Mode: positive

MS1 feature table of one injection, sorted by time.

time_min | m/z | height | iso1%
4.80 | 391.291 | 1.2e1 | -
4.81 | 109.971 | 2.4e1 | -
4.83 | 114.963 | 3.1e1 | -
4.85 | 110.978 | 2.1e1 | -
4.90 | 119.958 | 1.7e1 | -
4.93 | 118.963 | 1.2e1 | -
4.95 | 261.854 | 1.3e1 | -
4.97 | 267.901 | 2.6e1 | -
4.97 | 188.974 | 9.1e0 | -
4.97 | 477.813 | 7.1e0 | -
4.97 | 177.053 | 6.1e0 | -
4.98 | 113.017 | 2.3e1 | -
4.98 | 181.926 | 1.1e1 | -
5.00 | 355.114 | 8.1e0 | -
5.00 | 109.517 | 5.1e0 | -
5.02 | 108.518 | 1.8e1 | -
5.03 | 112.520 | 2.5e1 | -
5.03 | 187.933 | 1.8e1 | -
5.03 | 296.878 | 1.7e1 | -
5.05 | 287.847 | 1.5e1 | -
5.05 | 149.945 | 1.3e1 | -
5.05 | 288.855 | 1.1e1 | -
5.05 | 269.885 | 1.0e1 | -
5.05 | 130.010 | 7.5e0 | -
5.05 | 128.034 | 5.6e0 | -
5.07 | 124.964 | 1.8e1 | -
5.07 | 177.057 | 1.3e1 | -
5.07 | 106.993 | 6.1e0 | -
5.08 | 135.975 | 1.9e1 | -
5.10 | 118.968 | 1.2e1 | -
5.10 | 297.085 | 8.1e0 | -
5.12 | 407.749 | 1.2e1 | -
5.14 | 223.987 | 1.4e1 | -
5.14 | 142.951 | 1.2e1 | -
5.15 | 402.747 | 1.2e1 | -
5.15 | 127.973 | 7.1e0 | -
5.17 | 373.139 | 1.0e1 | -
5.17 | 404.738 | 6.1e0 | -
5.19 | 110.979 | 2.7e1 | -
5.19 | 355.119 | 2.4e1 | -
5.19 | 109.972 | 2.2e1 | -
5.19 | 142.968 | 1.5e1 | -
5.19 | 291.834 | 1.1e1 | -
5.19 | 114.018 | 1.0e1 | -
5.19 | 108.515 | 1.0e1 | -
5.20 | 121.961 | 7.1e0 | -
5.22 | 835.184 | 2.5e1 | -
5.22 | 119.961 | 2.1e1 | -
5.22 | 161.977 | 1.4e1 | -
5.22 | 100.234 | 1.2e1 | -
5.22 | 252.867 | 1.2e1 | -
5.22 | 127.973 | 7.1e0 | -
5.24 | 179.074 | 1.8e1 | -
5.24 | 195.997 | 9.1e0 | -
5.27 | 195.921 | 8.1e0 | -
5.29 | 287.848 | 1.4e1 | -
5.29 | 152.975 | 8.1e0 | -
5.31 | 153.963 | 2.4e1 | -
5.31 | 442.778 | 1.2e1 | -
5.32 | 296.879 | 1.6e1 | -
5.32 | 339.827 | 1.3e1 | -
5.32 | 373.121 | 6.1e0 | -
5.34 | 267.895 | 1.9e1 | -
5.34 | 102.954 | 9.1e0 | -
5.34 | 165.983 | 8.1e0 | -
5.34 | 155.075 | 4.1e0 | -
5.36 | 304.866 | 2.0e1 | -
5.37 | 187.930 | 2.0e1 | -
5.37 | 391.278 | 9.1e0 | -
5.39 | 130.966 | 1.1e1 | -
5.39 | 223.995 | 1.1e1 | -
5.39 | 102.011 | 9.7e0 | -
5.41 | 135.973 | 2.1e1 | -
5.41 | 859.292 | 2.0e1 | -
5.41 | 133.935 | 1.2e1 | -
5.42 | 155.974 | 1.9e1 | -
5.42 | 146.960 | 1.5e1 | -
5.42 | 407.755 | 7.9e0 | -
5.44 | 325.116 | 2.5e1 | -
5.44 | 163.973 | 9.1e0 | -
5.44 | 162.072 | 7.1e0 | -
5.46 | 302.870 | 2.8e1 | -
5.46 | 287.851 | 1.8e1 | -
5.46 | 259.859 | 1.8e1 | -
5.46 | 223.995 | 1.1e1 | -
5.46 | 437.760 | 7.4e0 | -
5.48 | 441.780 | 1.4e1 | -
5.48 | 103.968 | 1.1e1 | -
5.48 | 100.435 | 1.0e1 | -
5.48 | 450.780 | 9.1e0 | -
5.48 | 149.937 | 9.1e0 | -
5.48 | 152.981 | 4.1e0 | -
5.49 | 161.972 | 1.2e1 | -
5.49 | 199.921 | 9.1e0 | -
5.51 | 156.992 | 2.0e1 | -
5.51 | 261.854 | 1.7e1 | -
5.51 | 130.972 | 1.3e1 | -
5.53 | 114.962 | 2.9e1 | -
5.53 | 313.910 | 1.8e1 | -
5.54 | 109.973 | 2.4e1 | -
5.56 | 267.899 | 3.0e1 | -
5.56 | 272.877 | 2.0e1 | -
5.56 | 211.431 | 8.1e0 | -
5.58 | 445.777 | 1.1e1 | -
5.59 | 108.964 | 2.9e1 | -
5.59 | 252.862 | 1.6e1 | -
5.59 | 114.018 | 1.4e1 | -
5.59 | 296.887 | 1.2e1 | -
5.59 | 250.872 | 1.2e1 | -
5.59 | 146.957 | 1.2e1 | -
5.59 | 102.951 | 7.4e0 | -
5.61 | 113.017 | 2.6e1 | -
5.61 | 126.970 | 2.5e1 | -
5.61 | 833.190 | 1.7e1 | -
5.61 | 402.767 | 7.7e0 | -
5.61 | 183.972 | 5.1e0 | -
5.63 | 112.956 | 1.0e1 | -
5.63 | 339.827 | 1.0e1 | -
5.63 | 100.867 | 8.4e0 | -
5.65 | 144.966 | 1.3e1 | -
5.65 | 461.058 | 1.0e1 | -
5.66 | 119.965 | 2.0e1 | -
5.66 | 332.843 | 1.1e1 | -
5.66 | 190.923 | 5.1e0 | -
5.68 | 158.009 | 2.6e1 | -
5.68 | 113.940 | 1.4e1 | -
5.68 | 445.765 | 1.3e1 | -
5.70 | 156.986 | 2.6e1 | -
5.70 | 272.874 | 1.6e1 | -
5.70 | 401.745 | 1.2e1 | -
5.70 | 236.941 | 1.0e1 | -
5.70 | 243.882 | 1.0e1 | -
5.70 | 223.993 | 1.0e1 | -
5.71 | 185.924 | 2.3e1 | -
5.71 | 440.770 | 1.1e1 | -
5.71 | 207.160 | 8.1e0 | -
5.71 | 225.429 | 4.1e0 | -
5.73 | 119.962 | 2.4e1 | -
5.75 | 135.974 | 2.0e1 | -
5.75 | 309.232 | 1.3e1 | -
5.75 | 109.516 | 8.1e0 | -
5.76 | 250.867 | 1.2e1 | -
5.76 | 130.973 | 9.1e0 | -
5.78 | 405.752 | 1.4e1 | -
5.78 | 100.359 | 5.2e0 | -
5.80 | 289.846 | 2.0e1 | -
5.82 | 301.869 | 1.9e1 | -
5.82 | 296.875 | 1.8e1 | -
5.82 | 181.929 | 1.7e1 | -
5.83 | 401.764 | 1.3e1 | -
5.83 | 266.885 | 1.1e1 | -
5.83 | 399.753 | 1.0e1 | -
5.83 | 435.091 | 8.1e0 | -
5.83 | 179.997 | 7.1e0 | -
5.85 | 155.979 | 1.4e1 | -
5.85 | 130.007 | 7.8e0 | -
5.87 | 110.977 | 2.9e1 | -
5.87 | 459.813 | 1.7e1 | -
5.87 | 108.515 | 1.1e1 | -
5.87 | 250.865 | 1.1e1 | -
5.87 | 163.968 | 8.1e0 | -
5.88 | 109.969 | 2.2e1 | -
5.88 | 263.853 | 1.5e1 | -
5.88 | 100.237 | 1.3e1 | -
5.88 | 345.900 | 6.1e0 | -
5.90 | 267.899 | 2.2e1 | -
5.90 | 289.853 | 1.9e1 | -
5.92 | 158.003 | 3.1e1 | -
5.92 | 113.944 | 1.8e1 | -
5.92 | 184.925 | 1.2e1 | -
5.92 | 102.960 | 1.0e1 | -
5.92 | 236.169 | 7.1e0 | -
5.93 | 257.860 | 1.9e1 | -
5.93 | 103.963 | 1.6e1 | -
5.93 | 165.987 | 1.2e1 | -
5.93 | 189.929 | 1.1e1 | -
5.95 | 135.972 | 1.6e1 | -
5.97 | 112.519 | 2.4e1 | -
5.97 | 160.076 | 1.3e1 | -
5.99 | 156.993 | 2.2e1 | -
5.99 | 149.936 | 1.7e1 | -
6.00 | 294.033 | 2.4e1 | -
6.00 | 255.859 | 1.0e1 | -
6.04 | 300.871 | 2.8e1 | -
6.04 | 271.865 | 1.2e1 | -
6.04 | 433.761 | 6.1e0 | -
6.07 | 124.962 | 2.5e1 | -
6.07 | 126.970 | 2.1e1 | -
6.07 | 304.858 | 2.0e1 | -
6.07 | 155.975 | 1.8e1 | -
6.07 | 272.882 | 1.6e1 | -
6.07 | 439.772 | 1.0e1 | -
6.07 | 288.842 | 1.0e1 | -
6.09 | 114.961 | 2.9e1 | -
6.09 | 116.971 | 2.5e1 | -
6.10 | 267.896 | 2.3e1 | -
6.10 | 100.431 | 1.1e1 | -
6.12 | 144.966 | 1.5e1 | -
6.12 | 287.854 | 1.4e1 | -
6.12 | 100.088 | 7.7e0 | -
6.14 | 994.076 | 1.7e1 | -
6.16 | 921.139 | 2.7e1 | -
6.16 | 137.063 | 2.6e1 | -
6.16 | 147.948 | 1.8e1 | -
6.16 | 147.048 | 1.8e1 | -
6.16 | 988.093 | 1.7e1 | -
6.16 | 489.167 | 1.7e1 | -
6.16 | 123.049 | 1.3e1 | -
6.17 | 991.088 | 2.9e1 | -
6.17 | 721.118 | 2.8e1 | -
6.17 | 989.108 | 2.3e1 | -
6.17 | 407.085 | 2.2e1 | 32
6.17 | 805.219 | 2.0e1 | -
6.17 | 996.095 | 1.6e1 | -
6.17 | 861.232 | 1.4e1 | -
6.17 | 549.165 | 1.4e1 | -
6.17 | 100.417 | 9.0e0 | -
6.19 | 818.229 | 2.9e1 | -
6.19 | 152.050 | 2.0e1 | -
6.19 | 743.252 | 1.9e1 | -
6.21 | 795.209 | 1.4e1 | -
6.21 | 146.965 | 1.1e1 | -
6.22 | 153.963 | 2.7e1 | -
6.22 | 187.929 | 2.5e1 | -
6.22 | 181.928 | 1.6e1 | -
6.26 | 100.287 | 4.1e0 | -
6.27 | 442.777 | 1.1e1 | -
6.29 | 116.972 | 1.8e1 | -
6.29 | 102.016 | 1.5e1 | -
6.29 | 112.964 | 1.3e1 | -
6.29 | 243.885 | 1.1e1 | -
6.31 | 112.521 | 2.3e1 | -
6.31 | 130.970 | 1.6e1 | -
6.33 | 300.874 | 2.3e1 | -
6.33 | 103.967 | 1.3e1 | -
6.33 | 236.945 | 1.2e1 | -
6.33 | 118.964 | 1.1e1 | -
6.33 | 254.865 | 9.1e0 | -
6.34 | 156.991 | 2.3e1 | -
6.34 | 130.014 | 7.0e0 | -
6.38 | 446.757 | 6.0e0 | -
6.39 | 917.169 | 3.0e1 | -
6.39 | 339.566 | 2.8e1 | -
6.39 | 992.112 | 2.6e1 | -
6.39 | 680.150 | 2.6e1 | -
6.39 | 401.087 | 2.4e1 | 34
6.39 | 830.260 | 2.2e1 | -
6.39 | 152.047 | 2.0e1 | -
6.39 | 343.122 | 1.9e1 | -
6.39 | 155.073 | 1.7e1 | -
6.41 | 153.059 | 2.1e1 | -
6.41 | 472.071 | 2.1e1 | -
6.41 | 300.864 | 2.0e1 | -
6.41 | 653.120 | 1.9e1 | -
6.41 | 406.090 | 1.9e1 | -
6.41 | 916.169 | 1.9e1 | -
6.41 | 159.968 | 1.4e1 | -
6.41 | 416.598 | 1.3e1 | -
6.41 | 314.021 | 1.3e1 | -
6.41 | 989.098 | 1.2e1 | -
6.41 | 920.178 | 1.2e1 | -
6.41 | 634.110 | 7.7e0 | -
6.43 | 185.927 | 2.0e1 | -
6.43 | 779.296 | 1.3e1 | -
6.44 | 267.903 | 2.7e1 | -
6.44 | 416.083 | 2.0e1 | -
6.44 | 298.865 | 1.8e1 | -
6.44 | 211.430 | 1.1e1 | -
6.48 | 116.972 | 1.8e1 | -
6.48 | 183.965 | 1.2e1 | -
6.48 | 252.863 | 1.1e1 | -
6.50 | 119.963 | 1.7e1 | -
6.50 | 102.010 | 1.3e1 | -
6.50 | 403.743 | 1.0e1 | -
6.50 | 285.847 | 9.9e0 | -
6.51 | 202.427 | 8.1e0 | -
6.53 | 407.742 | 1.0e1 | -
6.55 | 147.953 | 2.1e1 | -
6.55 | 135.973 | 1.9e1 | -
6.55 | 406.082 | 1.3e1 | -
6.55 | 103.963 | 1.1e1 | -
6.55 | 135.929 | 4.1e0 | -
6.56 | 253.865 | 9.5e0 | -
6.56 | 447.774 | 6.6e0 | -
6.58 | 187.982 | 1.1e1 | -
6.58 | 380.843 | 1.1e1 | -
6.58 | 195.994 | 7.1e0 | -
6.60 | 189.930 | 1.6e1 | -
6.60 | 459.814 | 1.3e1 | -
6.60 | 190.924 | 7.1e0 | -
6.61 | 109.972 | 2.5e1 | -
6.61 | 161.975 | 1.5e1 | -
6.63 | 289.852 | 1.8e1 | -
6.63 | 287.846 | 1.3e1 | -
6.63 | 255.859 | 1.2e1 | -
6.63 | 127.965 | 6.1e0 | -
6.65 | 261.858 | 2.0e1 | -
6.65 | 236.944 | 1.1e1 | -
6.67 | 110.980 | 2.0e1 | -
6.67 | 118.961 | 1.1e1 | -
6.67 | 160.956 | 6.1e0 | -
6.68 | 404.768 | 7.8e0 | -
6.68 | 195.918 | 6.1e0 | -
6.70 | 130.966 | 1.3e1 | -
6.70 | 271.870 | 9.1e0 | -
6.70 | 100.095 | 7.2e0 | -
6.70 | 338.825 | 6.1e0 | -
6.70 | 773.275 | 5.1e0 | -
6.72 | 302.873 | 2.5e1 | -
6.72 | 126.970 | 2.0e1 | -
6.72 | 283.857 | 1.4e1 | -
6.73 | 113.940 | 1.8e1 | -
6.73 | 303.872 | 1.4e1 | -
6.73 | 400.079 | 1.0e1 | -
6.73 | 571.206 | 6.1e0 | -
6.75 | 459.821 | 1.9e1 | -
6.75 | 243.888 | 1.4e1 | -
6.75 | 149.991 | 4.1e0 | -
6.77 | 124.963 | 2.1e1 | -
6.77 | 190.931 | 7.1e0 | -
6.77 | 390.925 | 6.1e0 | -
6.77 | 101.079 | 5.1e0 | -
6.78 | 119.960 | 1.9e1 | -
6.78 | 109.516 | 7.1e0 | -
6.80 | 187.929 | 2.7e1 | -
6.80 | 250.867 | 1.6e1 | -
6.80 | 144.967 | 1.2e1 | -
6.80 | 297.093 | 1.1e1 | -
6.80 | 255.853 | 1.1e1 | -
6.82 | 147.956 | 1.7e1 | -
6.82 | 259.853 | 1.6e1 | -
6.82 | 103.965 | 1.6e1 | -
6.82 | 112.964 | 9.1e0 | -
6.82 | 133.932 | 8.1e0 | -
6.82 | 403.744 | 8.1e0 | -
6.84 | 388.927 | 5.1e0 | -
6.85 | 300.868 | 2.9e1 | -
6.85 | 110.975 | 2.7e1 | -
6.85 | 184.927 | 1.7e1 | -
6.85 | 288.848 | 1.2e1 | -
6.85 | 101.166 | 7.1e0 | -
6.87 | 111.966 | 1.7e1 | -
6.87 | 147.933 | 1.2e1 | -
6.87 | 263.908 | 7.1e0 | -
6.87 | 114.015 | 5.1e0 | -
6.89 | 252.862 | 1.6e1 | -
6.89 | 404.748 | 8.1e0 | -
6.90 | 298.869 | 2.2e1 | -
6.90 | 181.931 | 1.6e1 | -
6.90 | 445.773 | 1.1e1 | -
6.90 | 118.962 | 1.1e1 | -
6.90 | 149.935 | 9.1e0 | -
6.90 | 398.787 | 6.1e0 | -
6.90 | 341.896 | 5.1e0 | -
6.92 | 243.891 | 1.6e1 | -
6.92 | 297.868 | 1.4e1 | -
6.92 | 179.998 | 1.2e1 | -
6.92 | 183.966 | 9.4e0 | -
6.92 | 330.877 | 9.1e0 | -
6.92 | 187.987 | 9.1e0 | -
6.92 | 477.828 | 6.1e0 | -
6.94 | 302.877 | 2.2e1 | -
6.94 | 277.176 | 6.1e0 | -
6.95 | 300.875 | 2.9e1 | -
6.95 | 267.899 | 2.2e1 | -
6.95 | 159.965 | 1.2e1 | -
6.95 | 263.842 | 8.8e0 | -
6.95 | 100.612 | 6.2e0 | -
6.97 | 255.859 | 1.2e1 | -
6.99 | 183.924 | 9.1e0 | -
6.99 | 399.749 | 8.7e0 | -
6.99 | 403.742 | 8.1e0 | -
7.01 | 110.982 | 2.6e1 | -
7.01 | 156.993 | 2.4e1 | -
7.01 | 185.931 | 2.0e1 | -
7.01 | 283.861 | 1.2e1 | -
7.01 | 100.170 | 1.0e1 | -
7.01 | 101.444 | 7.8e0 | -
7.01 | 202.430 | 6.9e0 | -
7.01 | 101.147 | 5.1e0 | -
7.01 | 199.183 | 4.2e0 | -
7.02 | 254.864 | 1.7e1 | -
7.02 | 128.031 | 1.0e1 | -
7.02 | 151.983 | 6.1e0 | -
7.02 | 570.288 | 4.1e0 | -
7.04 | 302.866 | 2.3e1 | -
7.04 | 398.859 | 6.6e0 | -
7.04 | 123.972 | 5.8e0 | -
7.06 | 156.989 | 2.7e1 | -
7.06 | 450.761 | 7.1e0 | -
7.06 | 101.438 | 5.1e0 | -
7.06 | 135.936 | 5.1e0 | -
7.07 | 109.973 | 2.8e1 | -
7.07 | 289.849 | 2.0e1 | -
7.07 | 441.787 | 1.4e1 | -
7.07 | 118.968 | 1.3e1 | -
7.07 | 195.920 | 8.0e0 | -
7.07 | 330.815 | 7.1e0 | -
7.09 | 181.932 | 1.1e1 | -
7.09 | 401.749 | 1.0e1 | -
